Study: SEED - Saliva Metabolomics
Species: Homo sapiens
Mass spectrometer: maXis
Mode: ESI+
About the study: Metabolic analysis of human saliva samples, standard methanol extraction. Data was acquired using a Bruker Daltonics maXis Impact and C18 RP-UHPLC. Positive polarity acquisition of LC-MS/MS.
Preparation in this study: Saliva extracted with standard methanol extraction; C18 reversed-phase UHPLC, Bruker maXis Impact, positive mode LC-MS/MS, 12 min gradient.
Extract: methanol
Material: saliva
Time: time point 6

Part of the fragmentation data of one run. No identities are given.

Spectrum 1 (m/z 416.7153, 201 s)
ion 70.0658: 230
ion 110.0727: 1000
ion 120.0825: 476
ion 140.0845: 246
ion 198.1150: 512
ion 212.1115: 205
ion 263.1437: 277
ion 277.1453: 595
ion 294.1725: 370
ion 395.2219: 259

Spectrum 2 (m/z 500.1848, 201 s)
ion 86.0979: 215
ion 120.0827: 406
ion 129.1039: 400
ion 183.1525: 1000
ion 189.1252: 205
ion 211.1470: 584
ion 240.1024: 259
ion 240.1373: 177
ion 268.0974: 235
ion 286.1805: 977

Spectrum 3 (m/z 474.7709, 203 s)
ion 70.0660: 453
ion 120.0827: 541
ion 126.0574: 379
ion 195.1159: 918
ion 213.1268: 398
ion 266.1537: 347
ion 279.1381: 1000
ion 363.2093: 489
ion 389.2242: 362
ion 460.2609: 419

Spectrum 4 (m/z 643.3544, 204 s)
ion 136.0774: 434
ion 229.1588: 344
ion 233.1325: 663
ion 252.1396: 129
ion 261.1275: 382
ion 286.1812: 148
ion 383.2343: 492
ion 480.2882: 1000
ion 481.2900: 279
ion 643.3544: 617

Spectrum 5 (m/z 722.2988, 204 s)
ion 133.0631: 352
ion 136.0779: 1000
ion 230.0815: 99
ion 231.0654: 260
ion 248.0915: 435
ion 249.1638: 109
ion 251.1066: 141
ion 279.1022: 218
ion 336.1258: 177
ion 411.1584: 154

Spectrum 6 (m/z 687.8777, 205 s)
ion 229.1589: 95
ion 268.1457: 43
ion 383.2357: 47
ion 480.2891: 156
ion 481.2933: 45
ion 496.7634: 39
ion 618.3191: 48
ion 631.3352: 60
ion 631.8356: 48
ion 687.8773: 1000

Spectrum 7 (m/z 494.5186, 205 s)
ion 91.0560: 97
ion 110.0726: 260
ion 119.0502: 192
ion 120.0823: 152
ion 136.0778: 1000
ion 137.0813: 127
ion 147.0458: 91
ion 223.1582: 154
ion 251.1552: 75
ion 471.6985: 80

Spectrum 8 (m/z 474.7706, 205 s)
ion 70.0661: 417
ion 120.0826: 505
ion 126.0574: 301
ion 195.1160: 673
ion 213.1272: 256
ion 266.1528: 287
ion 279.1377: 1000
ion 363.2089: 322
ion 432.2682: 332
ion 460.2598: 346

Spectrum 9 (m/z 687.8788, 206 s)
ion 229.1589: 142
ion 268.1466: 52
ion 383.2353: 64
ion 434.2410: 53
ion 480.2900: 224
ion 496.7644: 53
ion 618.3186: 50
ion 631.3362: 88
ion 631.8401: 56
ion 687.8778: 1000

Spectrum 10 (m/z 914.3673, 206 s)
ion 240.1027: 309
ion 244.1342: 1000
ion 277.1238: 519
ion 294.1499: 392
ion 345.1102: 674
ion 464.1849: 284
ion 492.1810: 377
ion 621.2244: 550
ion 749.2875: 386
ion 914.3654: 710

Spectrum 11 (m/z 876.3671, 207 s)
ion 70.0663: 132
ion 157.0997: 123
ion 185.0954: 239
ion 219.1376: 170
ion 244.1329: 294
ion 316.1923: 1000
ion 317.1952: 168
ion 339.1718: 124
ion 403.2265: 250
ion 582.2589: 151

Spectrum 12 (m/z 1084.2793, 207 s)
ion 226.1232: 389
ion 244.1336: 1000
ion 380.2362: 244
ion 453.2181: 309
ion 582.2611: 474
ion 697.2906: 374
ion 740.3956: 244
ion 748.7348: 463
ion 749.0683: 499
ion 749.4012: 283

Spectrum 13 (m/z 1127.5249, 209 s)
ion 226.1232: 419
ion 244.1330: 1000
ion 413.2201: 303
ion 582.2631: 389
ion 646.3336: 865
ion 646.8364: 576
ion 647.3405: 269
ion 697.2866: 324
ion 767.3849: 407
ion 825.4294: 320

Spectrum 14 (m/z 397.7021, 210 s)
ion 70.0662: 179
ion 110.0728: 1000
ion 112.0889: 76
ion 120.0821: 295
ion 194.0949: 83
ion 197.1065: 97
ion 202.1124: 77
ion 225.1009: 108
ion 231.1282: 170
ion 275.1312: 94

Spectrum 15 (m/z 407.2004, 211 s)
ion 110.0733: 1000
ion 120.0829: 307
ion 136.0782: 672
ion 165.0560: 265
ion 197.1092: 124
ion 225.1054: 237
ion 310.1645: 123
ion 324.1574: 144
ion 381.2072: 148
ion 383.6974: 163

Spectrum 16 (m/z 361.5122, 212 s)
ion 70.0664: 120
ion 110.0725: 1000
ion 120.0828: 498
ion 136.0779: 231
ion 165.0573: 103
ion 177.1081: 91
ion 180.0813: 90
ion 191.1044: 100
ion 208.0770: 107
ion 231.1294: 86

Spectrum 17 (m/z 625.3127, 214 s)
ion 136.0776: 75
ion 197.1321: 46
ion 211.1477: 56
ion 279.1382: 132
ion 310.2178: 95
ion 477.9964: 52
ion 540.0140: 134
ion 558.0238: 47
ion 622.0375: 1000
ion 623.0408: 235

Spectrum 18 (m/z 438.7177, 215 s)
ion 110.0732: 1000
ion 120.0824: 425
ion 123.0456: 156
ion 136.0780: 688
ion 155.0948: 123
ion 165.0561: 238
ion 225.1023: 125
ion 231.1271: 197
ion 239.1170: 127
ion 267.1136: 181

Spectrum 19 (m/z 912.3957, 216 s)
ion 167.0845: 441
ion 185.0950: 291
ion 231.1752: 320
ion 266.1536: 442
ion 284.1652: 340
ion 415.2622: 1000
ion 426.2059: 417
ion 502.2936: 269
ion 555.2482: 533
ion 670.2770: 428

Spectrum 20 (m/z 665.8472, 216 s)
ion 70.0664: 206
ion 136.0785: 243
ion 155.0845: 245
ion 173.0947: 690
ion 226.1223: 211
ion 230.1174: 431
ion 279.1391: 1000
ion 280.1414: 186
ion 292.1696: 262
ion 355.1669: 293

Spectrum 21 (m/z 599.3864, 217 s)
ion 183.1518: 378
ion 187.1472: 411
ion 188.1486: 59
ion 189.1266: 112
ion 211.1472: 311
ion 212.1517: 60
ion 215.1428: 438
ion 286.1806: 1000
ion 287.1846: 157
ion 385.2484: 61

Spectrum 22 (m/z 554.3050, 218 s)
ion 70.0660: 270
ion 120.0825: 569
ion 181.1180: 447
ion 195.1160: 739
ion 219.1523: 444
ion 279.1382: 859
ion 292.1703: 453
ion 376.1921: 536
ion 389.2235: 1000
ion 390.2266: 268

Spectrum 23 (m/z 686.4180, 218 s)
ion 86.0971: 98
ion 183.1519: 197
ion 189.0894: 99
ion 211.1474: 237
ion 284.1647: 659
ion 285.1689: 100
ion 286.1802: 1000
ion 287.1830: 158
ion 302.1754: 384
ion 401.2454: 174

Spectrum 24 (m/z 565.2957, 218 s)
ion 120.0822: 995
ion 181.1182: 423
ion 195.1156: 749
ion 219.1523: 846
ion 279.1384: 1000
ion 292.1699: 551
ion 376.1920: 745
ion 389.2244: 972
ion 442.2255: 397
ion 473.2462: 324

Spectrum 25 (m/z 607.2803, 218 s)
ion 86.0967: 205
ion 120.0824: 1000
ion 166.0884: 536
ion 185.1674: 761
ion 213.1636: 267
ion 231.1169: 186
ion 276.1391: 378
ion 277.1229: 700
ion 414.1307: 204
ion 432.1426: 364

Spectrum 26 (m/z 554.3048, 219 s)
ion 70.0657: 310
ion 120.0824: 574
ion 126.0566: 256
ion 181.1179: 434
ion 195.1156: 773
ion 219.1526: 403
ion 279.1378: 887
ion 292.1700: 489
ion 376.1922: 582
ion 389.2238: 1000

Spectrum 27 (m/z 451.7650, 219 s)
ion 86.0974: 182
ion 173.1308: 1000
ion 174.1333: 141
ion 185.1055: 174
ion 195.1152: 104
ion 237.1385: 261
ion 254.1649: 421
ion 259.1592: 105
ion 302.1765: 105
ion 401.2350: 157

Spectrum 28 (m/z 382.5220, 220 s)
ion 103.0553: 151
ion 110.0728: 304
ion 120.0820: 1000
ion 121.0862: 109
ion 136.0776: 245
ion 194.0976: 74
ion 207.0975: 82
ion 219.1526: 68
ion 368.6752: 187
ion 369.6774: 92

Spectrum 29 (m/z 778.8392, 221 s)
ion 120.0823: 525
ion 173.0579: 479
ion 175.1214: 397
ion 230.0804: 570
ion 304.1657: 400
ion 345.1094: 1000
ion 433.2103: 487
ion 464.1822: 232
ion 548.2391: 638
ion 661.3239: 489

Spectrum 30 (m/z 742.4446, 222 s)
ion 183.1521: 358
ion 211.1475: 1000
ion 310.2175: 885
ion 311.2200: 175
ion 312.1602: 452
ion 423.3030: 195
ion 425.2458: 501
ion 524.3147: 422
ion 528.3464: 387
ion 529.3493: 136

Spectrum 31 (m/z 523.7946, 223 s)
ion 70.0658: 201
ion 116.0721: 382
ion 120.0823: 1000
ion 126.0564: 266
ion 143.1198: 504
ion 195.1158: 423
ion 226.1216: 351
ion 323.1767: 197
ion 438.2406: 438
ion 439.2421: 253

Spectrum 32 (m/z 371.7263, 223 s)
ion 70.0660: 151
ion 86.0976: 194
ion 142.0883: 185
ion 183.1522: 1000
ion 184.1550: 155
ion 185.1668: 108
ion 187.1105: 787
ion 211.1469: 652
ion 212.1532: 118
ion 312.1626: 190

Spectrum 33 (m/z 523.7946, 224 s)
ion 116.0724: 372
ion 120.0823: 1000
ion 126.0564: 215
ion 143.1197: 500
ion 171.1161: 206
ion 195.1160: 438
ion 226.1216: 403
ion 323.1750: 207
ion 420.2308: 204
ion 438.2412: 397

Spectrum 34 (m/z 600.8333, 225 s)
ion 116.0720: 694
ion 136.0779: 1000
ion 212.1064: 571
ion 285.1620: 459
ion 297.1964: 586
ion 333.6884: 515
ion 438.2405: 494
ion 444.2668: 442
ion 472.2631: 549
ion 569.3163: 598

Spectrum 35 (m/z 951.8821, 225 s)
ion 86.0974: 315
ion 245.1891: 300
ion 429.2766: 892
ion 516.3080: 286
ion 902.8911: 861
ion 903.3929: 1000
ion 903.8998: 492
ion 905.9047: 954
ion 906.4008: 706
ion 951.8793: 541

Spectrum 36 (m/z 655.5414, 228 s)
ion 110.0725: 198
ion 133.0618: 172
ion 136.0771: 1000
ion 137.0804: 127
ion 248.0901: 121
ion 258.1028: 109
ion 275.1291: 179
ion 326.6815: 117
ion 376.1926: 181
ion 473.2450: 124

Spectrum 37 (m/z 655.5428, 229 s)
ion 110.0729: 227
ion 133.0629: 231
ion 136.0778: 1000
ion 275.1287: 161
ion 278.1550: 149
ion 279.1380: 240
ion 326.6816: 155
ion 375.2068: 138
ion 376.1930: 251
ion 473.2451: 153

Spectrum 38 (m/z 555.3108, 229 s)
ion 86.0983: 624
ion 120.0821: 353
ion 136.0772: 571
ion 195.1157: 372
ion 207.1282: 465
ion 215.1418: 456
ion 235.1230: 1000
ion 279.1378: 455
ion 389.2227: 380
ion 398.1886: 329

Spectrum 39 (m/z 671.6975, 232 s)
ion 70.0655: 229
ion 212.1427: 136
ion 263.1434: 1000
ion 264.1458: 161
ion 323.1752: 218
ion 376.1901: 109
ion 573.8001: 246
ion 574.3011: 136
ion 664.8726: 169
ion 665.3724: 115

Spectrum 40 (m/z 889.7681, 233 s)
ion 136.0773: 107
ion 147.0779: 144
ion 226.1217: 144
ion 227.1063: 100
ion 244.1327: 1000
ion 245.1354: 108
ion 355.1674: 196
ion 389.1873: 281
ion 614.3018: 129
ion 857.4247: 98

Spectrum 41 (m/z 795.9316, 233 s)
ion 70.0659: 133
ion 212.1429: 98
ion 226.1229: 112
ion 229.1581: 350
ion 263.1423: 1000
ion 264.1469: 147
ion 323.1765: 300
ion 474.2538: 124
ion 585.3101: 536
ion 586.3141: 168

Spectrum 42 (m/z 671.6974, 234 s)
ion 70.0657: 257
ion 212.1422: 146
ion 252.1387: 89
ion 263.1422: 1000
ion 264.1456: 166
ion 323.1751: 162
ion 573.7989: 279
ion 574.3022: 119
ion 664.8713: 147
ion 665.3741: 131

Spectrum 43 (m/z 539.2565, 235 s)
ion 70.0659: 86
ion 120.0821: 150
ion 136.0775: 34
ion 217.1372: 35
ion 231.1158: 85
ion 249.1265: 251
ion 250.1303: 37
ion 263.1425: 1000
ion 264.1451: 168
ion 277.1229: 36

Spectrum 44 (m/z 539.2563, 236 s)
ion 70.0658: 103
ion 120.0827: 190
ion 186.0930: 47
ion 204.1037: 29
ion 231.1150: 109
ion 249.1276: 241
ion 250.1316: 39
ion 263.1431: 1000
ion 264.1454: 192
ion 277.1203: 25

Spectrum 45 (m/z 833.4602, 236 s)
ion 116.0718: 648
ion 286.1796: 596
ion 323.1753: 559
ion 338.2055: 503
ion 386.7318: 1000
ion 420.2307: 530
ion 435.2588: 549
ion 438.2415: 932
ion 535.2936: 642
ion 614.3392: 498

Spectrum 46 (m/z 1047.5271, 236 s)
ion 147.0778: 158
ion 226.1211: 146
ion 244.1329: 1000
ion 245.1364: 159
ion 355.1669: 131
ion 389.1852: 235
ion 614.3011: 103
ion 632.3133: 96
ion 728.3738: 69
ion 729.3932: 89

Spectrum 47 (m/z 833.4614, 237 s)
ion 116.0725: 668
ion 120.0824: 590
ion 226.1226: 762
ion 323.1756: 754
ion 338.2044: 597
ion 341.1859: 580
ion 386.7327: 975
ion 438.2391: 1000
ion 535.2921: 555
ion 811.4566: 542

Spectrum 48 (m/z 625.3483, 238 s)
ion 393.9776: 38
ion 415.9809: 22
ion 455.9934: 30
ion 475.9983: 31
ion 477.9963: 53
ion 540.0126: 135
ion 541.0166: 20
ion 558.0231: 47
ion 622.0358: 1000
ion 623.0392: 252

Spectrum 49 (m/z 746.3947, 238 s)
ion 70.0659: 249
ion 155.0838: 296
ion 173.0939: 1000
ion 230.1169: 778
ion 302.1547: 322
ion 323.1759: 289
ion 474.2417: 554
ion 533.3162: 269
ion 696.3774: 668
ion 697.3805: 344

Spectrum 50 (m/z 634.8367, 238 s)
ion 70.0652: 46
ion 110.0721: 139
ion 119.0504: 67
ion 120.0821: 69
ion 133.0618: 116
ion 136.0779: 1000
ion 137.0812: 107
ion 249.1634: 53
ion 285.1384: 152
ion 414.1808: 47

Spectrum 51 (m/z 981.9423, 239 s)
ion 86.0976: 235
ion 183.1520: 505
ion 211.1465: 670
ion 219.1360: 673
ion 310.2161: 929
ion 423.3032: 306
ion 528.3454: 1000
ion 529.3490: 368
ion 583.2402: 347
ion 698.2708: 282

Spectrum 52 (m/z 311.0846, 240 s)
ion 92.0504: 234
ion 108.0455: 436
ion 154.0630: 117
ion 155.0700: 73
ion 156.0130: 388
ion 156.0785: 1000
ion 173.0603: 103
ion 218.0258: 78
ion 245.1066: 132
ion 311.0844: 174

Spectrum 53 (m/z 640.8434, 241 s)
ion 70.0657: 135
ion 136.0770: 91
ion 233.1321: 110
ion 263.1423: 1000
ion 264.1455: 209
ion 323.1749: 222
ion 333.0683: 186
ion 505.3209: 124
ion 533.3143: 202
ion 585.3085: 124

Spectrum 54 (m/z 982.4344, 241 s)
ion 86.0972: 281
ion 183.1504: 348
ion 211.1472: 826
ion 219.1365: 850
ion 310.2159: 901
ion 423.2997: 239
ion 455.1817: 343
ion 528.3466: 1000
ion 529.3496: 472
ion 699.2549: 465

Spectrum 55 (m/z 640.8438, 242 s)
ion 70.0659: 175
ion 136.0773: 127
ion 212.1426: 94
ion 226.1207: 104
ion 263.1423: 1000
ion 264.1451: 156
ion 323.1762: 191
ion 505.3192: 111
ion 533.3134: 189
ion 585.3091: 109

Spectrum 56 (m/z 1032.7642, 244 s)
ion 136.0771: 979
ion 166.0874: 454
ion 226.1219: 876
ion 267.1378: 1000
ion 355.1668: 745
ion 389.1876: 877
ion 614.3004: 574
ion 856.4475: 963
ion 856.9498: 813
ion 857.4489: 540

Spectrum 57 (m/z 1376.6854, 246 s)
ion 758.3861: 492
ion 758.8895: 457
ion 856.4476: 931
ion 856.9470: 1000
ion 857.4488: 443
ion 1034.0251: 490
ion 1220.1331: 356
ion 1220.6316: 516
ion 1221.1365: 318
ion 1376.6857: 439

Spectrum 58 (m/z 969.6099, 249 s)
ion 286.1798: 232
ion 454.2721: 213
ion 472.2833: 197
ion 567.3572: 415
ion 585.3675: 667
ion 586.3702: 223
ion 666.4244: 234
ion 684.4354: 1000
ion 685.4398: 385
ion 969.6067: 216

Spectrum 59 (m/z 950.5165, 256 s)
ion 211.1470: 541
ion 318.1490: 381
ion 430.2515: 409
ion 438.2417: 673
ion 441.3122: 631
ion 458.2453: 616
ion 535.2955: 696
ion 614.3373: 344
ion 632.3460: 582
ion 729.4005: 1000

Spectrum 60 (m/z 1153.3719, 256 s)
ion 279.1377: 1000
ion 280.1411: 191
ion 544.2834: 86
ion 835.4421: 107
ion 875.9775: 64
ion 983.0383: 63
ion 983.5358: 65
ion 1079.5873: 122
ion 1080.0917: 129
ion 1080.5941: 103
